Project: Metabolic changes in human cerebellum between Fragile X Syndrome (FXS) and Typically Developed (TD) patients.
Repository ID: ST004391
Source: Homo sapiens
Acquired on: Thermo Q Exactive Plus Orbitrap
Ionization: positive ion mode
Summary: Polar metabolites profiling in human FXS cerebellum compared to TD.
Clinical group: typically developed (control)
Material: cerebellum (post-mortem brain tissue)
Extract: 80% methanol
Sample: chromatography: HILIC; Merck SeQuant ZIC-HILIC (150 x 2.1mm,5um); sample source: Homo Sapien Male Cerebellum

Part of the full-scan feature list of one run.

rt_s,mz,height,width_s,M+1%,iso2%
639,471.329,2.9e4,13,-,-
639,119.090,2.8e4,19,-,-
639,152.107,2.7e4,13,-,-
639,157.080,2.4e4,10,-,-
639,141.102,2.4e4,13,-,-
641,766.853,2.5e5,20,-,-
641,305.001,1.1e5,12,-,-
641,664.808,7.6e4,16,-,-
641,830.924,6.5e4,35,-,-
641,298.993,5.7e4,7,-,-
641,402.978,4.7e4,9,-,-
641,166.086,3.9e4,102,-,-
641,176.092,3.6e4,105,-,-
641,379.965,3.5e4,7,-,-
641,285.181,2.5e4,18,-,-
642,766.776,2.8e5,19,-,-
642,830.674,1.8e5,15,-,-
642,664.607,1.3e5,28,-,-
642,735.077,8.0e4,20,81,-
642,664.941,5.5e4,19,-,-
642,117.066,3.2e4,12,-,-
642,388.181,3.0e4,6,-,-
642,155.107,2.8e4,12,-,-
642,164.092,2.3e4,10,-,-
644,712.150,1.9e5,29,-,-
644,830.255,1.0e5,15,138,-
644,212.109,2.7e4,13,-,-
645,83.086,5.0e4,201,-,-
645,159.986,2.9e4,29,-,-
647,905.915,6.7e4,13,-,-
647,725.073,4.9e4,15,-,-
647,181.015,3.1e4,40,-,-
648,254.161,5.0e4,22,-,-
648,444.301,3.8e4,12,-,-
648,206.083,3.7e4,20,-,-
648,238.038,2.8e4,7,-,-
648,199.133,2.6e4,44,-,-
650,664.406,5.2e4,12,-,-
650,260.000,4.2e4,37,-,-
650,234.185,2.9e4,28,-,-
650,297.242,2.8e4,15,-,-
650,262.907,2.4e4,7,-,-
651,767.084,1.1e5,15,-,-
651,760.219,2.9e4,26,-,-
651,256.916,2.7e4,20,-,-
651,124.059,2.4e4,13,-,-
653,86.097,1.5e5,29,-,-
653,712.293,1.4e5,32,-,-
653,906.097,5.3e4,31,-,-
653,365.105,4.4e4,72,-,-
653,180.904,3.5e4,60,-,-
653,157.097,2.9e4,34,-,-
653,154.087,2.6e4,9,-,-
653,136.087,2.4e4,15,-,-
654,250.051,2.8e5,19,10,-
654,766.545,1.5e5,35,-,-
654,443.298,1.3e5,20,-,-
654,222.153,6.8e4,22,-,-
654,126.103,2.5e4,13,-,-
656,315.059,1.2e5,10,-,-
656,905.733,6.5e4,25,-,-
656,669.079,4.3e4,10,-,-
656,169.097,3.5e4,28,-,-
657,259.093,3.1e5,12,11,-
657,299.085,2.4e5,10,12,-
657,218.973,4.3e4,76,-,-
657,362.029,3.7e4,7,-,-
657,488.191,3.2e4,6,-,-
657,122.086,3.0e4,35,-,-
657,308.091,2.9e4,13,-,-
657,125.108,2.6e4,9,-,-
658,285.069,1.9e5,13,-,-
658,360.034,9.6e4,12,-,-
658,301.043,8.8e4,12,-,-
658,660.916,6.8e4,18,-,-
658,172.146,2.6e4,19,-,-
658,185.117,2.3e4,7,-,-
660,710.077,7.2e4,26,-,-
660,709.934,4.9e4,16,-,-
660,660.630,4.0e4,18,-,-
660,109.076,3.8e4,127,-,-
660,664.941,3.7e4,18,-,-
660,200.128,3.0e4,9,-,-
660,182.009,2.5e4,6,-,-
660,133.101,2.3e4,13,-,-
660,195.138,2.2e4,9,-,-
661,245.077,1.0e5,13,-,-
661,710.221,4.1e4,16,-,-
661,358.234,3.8e4,56,-,-
661,155.118,3.0e4,20,-,-
663,271.054,7.1e4,13,-,-
663,236.948,6.9e4,12,-,-
663,830.923,6.0e4,22,-,-
663,166.015,5.9e4,10,-,-
663,346.018,4.9e4,12,-,-
663,164.128,3.9e4,155,-,-
663,158.913,3.6e4,9,-,-
663,236.156,3.2e4,15,-,-
663,171.157,2.5e4,19,-,-
664,249.072,3.5e5,10,10,-
664,260.148,1.2e5,15,-,-
664,444.032,9.8e4,15,-,-
664,277.974,6.9e4,12,-,-
664,212.082,3.5e4,86,-,-
664,388.181,3.5e4,9,-,-
664,180.895,3.4e4,10,-,-
664,309.040,2.7e4,9,-,-
664,238.943,2.4e4,6,-,-
666,142.939,9.8e4,13,-,-
666,660.772,5.5e4,18,-,-
666,371.879,4.5e4,13,-,-
666,258.929,4.0e4,7,-,-
666,164.921,3.6e4,13,-,-
666,115.954,3.2e4,20,-,-
666,152.071,3.1e4,69,-,-
666,180.102,2.9e4,18,-,-
666,140.107,2.8e4,31,-,-
666,193.123,2.6e4,37,-,-
667,661.059,6.5e4,21,-,-
667,267.174,5.2e4,175,-,-
667,166.126,3.8e4,19,-,-
669,214.180,2.7e4,60,-,-
669,297.242,2.7e4,23,-,-
669,147.055,2.6e4,22,-,-
670,306.197,8.5e4,16,30,-
670,712.293,5.3e4,12,-,-
670,334.708,3.7e4,10,-,-
672,989.881,4.5e4,12,-,-
672,162.983,2.8e4,16,-,-
672,213.148,2.6e4,13,-,-
673,156.007,3.8e4,37,-,-
673,365.105,3.3e4,23,-,-
673,154.086,3.0e4,22,-,-
673,150.991,2.7e4,22,-,-
673,219.175,2.6e4,16,-,-
673,164.092,2.6e4,16,-,-
675,988.526,2.5e5,23,-,-
675,988.467,1.6e5,18,-,-
675,988.937,1.3e5,23,-,-
675,933.664,9.7e4,18,-,-
675,988.350,8.6e4,18,-,-
675,578.302,3.9e4,19,-,-
675,88.079,3.8e4,12,-,-
675,200.128,2.8e4,19,-,-
675,136.087,2.6e4,23,-,-
676,988.644,2.2e5,16,36,-
676,933.608,1.1e5,15,137,-
676,933.551,8.1e4,18,56,-
676,987.585,8.0e4,9,-,-
676,170.118,3.3e4,63,-,-
676,78.956,3.3e4,68,-,-
676,212.164,2.9e4,7,-,-
676,180.102,2.7e4,29,-,-
678,987.407,6.3e4,7,-,-
678,150.027,3.2e4,32,-,-
678,400.306,3.1e4,10,-,-
678,138.091,2.9e4,32,-,-
678,140.082,2.7e4,13,-,-
678,164.107,2.6e4,9,-,-
679,988.762,2.1e5,19,15,-
679,627.200,5.9e4,13,-,-
679,988.236,5.8e4,16,-,-
679,664.674,4.8e4,10,-,-
679,184.889,2.4e4,10,-,-
680,933.498,7.8e4,13,173,-
680,258.939,5.7e4,71,-,-
680,989.115,5.5e4,15,-,-
680,987.526,3.9e4,25,-,-
680,125.108,3.0e4,18,-,-
680,112.018,2.9e4,49,-,-
680,221.074,2.8e4,38,-,-
680,94.066,2.4e4,12,-,-
682,989.174,6.0e4,13,-,-
682,606.085,5.2e4,10,-,-
682,80.050,3.9e4,128,-,-
682,143.082,2.9e4,22,-,-
682,285.181,2.6e4,9,-,-
682,159.149,2.6e4,28,-,-
682,152.107,2.3e4,6,-,-
683,988.703,2.3e5,35,-,-
683,988.584,2.3e5,19,-,-
683,988.820,1.7e5,23,-,-
683,933.719,1.2e5,13,-,-
683,830.839,4.7e4,13,-,-
683,238.153,4.3e4,35,-,-
683,124.076,3.2e4,44,-,-
683,209.154,3.2e4,48,-,-
683,124.059,2.4e4,26,-,-
685,988.879,1.7e5,18,-,-
685,988.997,1.3e5,10,-,-
685,214.971,4.8e4,158,-,-
685,444.238,4.6e4,13,-,-
685,139.075,3.2e4,35,-,-
685,172.112,2.7e4,12,-,-
685,171.157,2.5e4,16,-,-
686,988.409,1.8e5,12,-,-
686,933.887,1.3e5,28,-,-
686,933.998,9.4e4,13,-,-
686,989.057,7.7e4,25,-,-
686,987.643,6.3e4,15,-,-
686,313.176,2.5e4,29,-,-
686,211.169,2.5e4,9,-,-
688,115.087,1.9e5,20,-,-
688,884.631,5.9e4,13,-,-
688,208.653,4.9e4,28,-,-
688,252.049,3.7e4,15,-,-
688,141.102,3.2e4,13,-,-
688,230.198,2.6e4,15,-,-
689,215.094,3.4e4,23,-,-
689,230.044,2.9e4,9,-,-
689,171.142,2.4e4,20,-,-
691,177.087,6.3e4,16,-,-
691,180.904,5.3e4,65,-,-
691,285.200,2.2e4,9,-,-
692,933.775,9.9e4,16,-,-
692,316.180,6.0e4,13,-,-
692,137.946,3.2e4,44,-,-
692,560.471,3.1e4,17,-,-
694,990.055,5.5e4,10,-,-
694,248.932,3.5e4,70,-,-
694,297.242,3.3e4,22,-,-
694,115.954,2.9e4,12,-,-
694,206.067,2.6e4,28,-,-
694,226.994,2.3e4,15,-,-
695,369.250,5.8e4,16,-,-
695,708.512,3.7e4,95,-,-
695,160.108,2.7e4,38,-,-
695,188.092,2.3e4,23,-,-
696,256.916,4.4e4,70,-,-
696,156.007,4.1e4,51,-,-
696,185.129,3.8e4,38,-,-
696,155.118,3.0e4,39,-,-
696,208.133,2.5e4,19,-,-
698,933.663,1.2e5,13,-,-
698,164.930,6.6e4,73,-,-
698,186.185,3.6e4,49,-,-
698,234.185,2.8e4,33,-,-
698,119.957,2.3e4,15,-,-
699,489.361,3.6e4,83,-,-
699,712.292,3.4e4,16,-,-
699,372.260,2.9e4,19,-,-
699,201.976,2.6e4,54,-,-
701,357.249,5.3e4,16,-,-
701,181.015,3.8e4,78,-,-
701,180.067,3.6e4,120,-,-
701,162.983,3.0e4,60,-,-
701,126.103,2.9e4,15,-,-
701,365.105,2.8e4,10,-,-
702,398.265,3.7e4,155,-,-
702,91.095,3.5e4,82,-,-
702,216.123,3.3e4,102,-,-
702,140.107,3.2e4,61,-,-
702,183.102,3.1e4,112,-,-
702,213.149,2.5e4,13,-,-
704,934.000,6.8e4,7,-,-
704,173.636,4.3e4,25,-,-
704,150.991,3.3e4,19,-,-
704,97.040,3.1e4,64,-,-
704,685.203,3.0e4,12,-,-
704,169.097,2.5e4,17,-,-
704,258.170,2.3e4,10,-,-
705,144.102,3.3e5,19,-,-
705,712.007,7.1e4,19,-,-
705,222.962,5.1e4,73,-,-
705,154.923,3.6e4,42,-,-
705,536.165,2.4e4,16,-,-
707,205.118,3.1e4,17,-,-
707,155.107,3.1e4,25,-,-
707,126.092,3.1e4,79,-,-
707,164.136,2.8e4,55,-,-
707,214.180,2.8e4,19,-,-
707,132.991,2.7e4,35,-,-
707,94.066,2.4e4,9,-,-
707,136.087,2.4e4,10,-,-
708,932.720,4.6e4,17,-,-
708,125.108,3.4e4,48,-,-
708,884.787,3.3e4,17,-,-
708,117.066,2.9e4,41,-,-
708,124.076,2.7e4,26,-,-
710,183.110,4.4e4,19,-,-
711,173.134,2.0e5,33,-,-
711,830.456,4.9e4,20,-,-
711,133.101,2.3e4,9,-,-
712,341.003,1.5e5,15,-,-
712,386.061,5.4e4,12,-,-
712,138.091,2.6e4,15,-,-
714,755.233,1.0e5,7,-,-
714,988.349,6.1e4,25,-,-
714,362.985,5.7e4,13,-,-
714,766.854,5.6e4,17,-,-
714,294.207,2.7e4,6,-,-
714,294.228,2.5e4,23,-,-
715,830.756,5.0e4,29,-,-
715,358.030,4.2e4,9,-,-
715,692.215,4.0e4,22,-,-
715,343.234,3.6e4,23,-,-
715,143.082,3.0e4,44,-,-
715,152.107,2.5e4,12,-,-
715,122.086,2.5e4,12,-,-
715,190.050,2.4e4,15,-,-
715,208.133,2.2e4,7,-,-
717,755.051,1.5e5,12,-,-
717,755.143,9.3e4,23,-,-
717,830.153,6.2e4,15,81,-
717,236.156,5.3e4,23,-,-
717,168.123,3.4e4,101,-,-
717,313.176,2.9e4,13,-,-
717,181.122,2.4e4,26,-,-
717,219.175,2.3e4,12,-,-
717,154.123,2.2e4,10,-,-
718,754.960,1.1e5,17,-,-
718,755.324,7.8e4,13,-,-
718,766.545,6.4e4,15,-,-
720,766.622,7.8e4,6,-,-
720,692.381,6.7e4,12,-,-
720,830.555,6.5e4,17,-,-
720,74.095,5.4e4,26,-,-
720,755.415,3.2e4,13,-,-
721,144.928,1.3e5,71,-,-
721,423.725,7.9e4,17,39,-
721,250.927,3.8e4,73,-,-
721,224.958,2.3e4,12,-,-
723,754.869,1.6e5,7,-,-
723,830.354,9.0e4,22,-,-
723,830.256,7.6e4,16,-,-
723,754.778,5.0e4,20,-,-
723,309.172,3.7e4,13,-,-
723,168.102,3.0e4,17,-,-
723,87.056,2.9e4,52,-,-
724,692.297,5.4e4,17,-,-
724,216.878,3.4e4,67,-,-
724,203.007,3.3e4,23,-,-
726,150.027,3.5e4,23,-,-
726,188.092,3.2e4,15,-,-
726,154.087,2.8e4,17,-,-
726,278.898,2.7e4,7,-,-
726,149.096,2.5e4,10,-,-
726,285.200,2.3e4,9,-,-
727,682.957,1.3e5,10,-,-
727,745.226,8.1e4,13,-,-
727,819.547,5.0e4,16,-,-
727,910.272,4.5e4,25,-,-
727,228.123,2.2e4,15,-,-
728,819.147,2.0e5,19,-,-
728,819.248,2.0e5,13,-,-
728,744.498,1.8e5,26,-,-
728,134.081,6.4e4,80,-,-
728,167.082,5.6e4,19,-,-
728,755.232,5.5e4,12,-,-
728,294.206,3.3e4,20,-,-
728,172.146,2.7e4,19,-,-
730,682.790,1.6e5,15,-,-
730,818.846,8.2e4,28,-,-
730,910.050,7.9e4,19,-,-
730,171.142,2.8e4,12,-,-
730,132.981,2.6e4,15,-,-
731,766.700,8.8e4,13,-,-
731,160.901,4.9e4,71,-,-
731,835.000,3.4e4,13,-,-
731,206.067,2.9e4,10,-,-
731,819.647,2.5e4,16,-,-
733,744.862,3.3e5,15,-,-
733,818.947,2.4e5,17,-,-
733,819.348,1.5e5,12,-,-
733,128.954,1.5e5,70,-,-
733,682.707,1.3e5,19,-,-
733,910.163,6.2e4,17,-,-
733,630.268,4.7e4,19,-,-
733,174.112,2.6e4,12,-,-
733,98.985,2.2e4,10,-,-
734,744.771,3.3e5,23,-,-
734,745.044,1.9e5,20,-,-
734,682.623,1.6e5,15,-,-
734,682.874,1.3e5,22,-,-
734,745.135,1.3e5,13,-,-
734,630.192,6.4e4,16,-,-
734,744.314,5.4e4,17,-,-
734,712.078,4.5e4,20,-,-
734,365.207,3.6e4,22,-,-
734,164.136,2.6e4,9,-,-
734,122.086,2.5e4,15,-,-
734,152.107,2.3e4,13,-,-
736,744.953,2.9e5,25,-,-
736,819.447,9.2e4,20,-,-
736,881.110,5.6e4,19,-,-
736,162.907,4.2e4,68,-,-
736,156.102,3.8e4,150,-,-
736,137.946,2.6e4,10,-,-
736,147.055,2.5e4,7,-,-
736,988.703,2.4e4,10,-,-
737,819.047,1.6e5,23,-,-
737,193.122,3.0e4,45,-,-
737,155.118,2.9e4,20,-,-
737,219.174,2.7e4,13,-,-
737,258.206,2.6e4,10,-,-
739,744.406,1.3e5,15,-,-
739,682.540,8.6e4,12,95,-
739,80.050,3.9e4,52,-,-
739,111.044,2.5e4,15,-,-
740,909.940,9.2e4,20,-,-
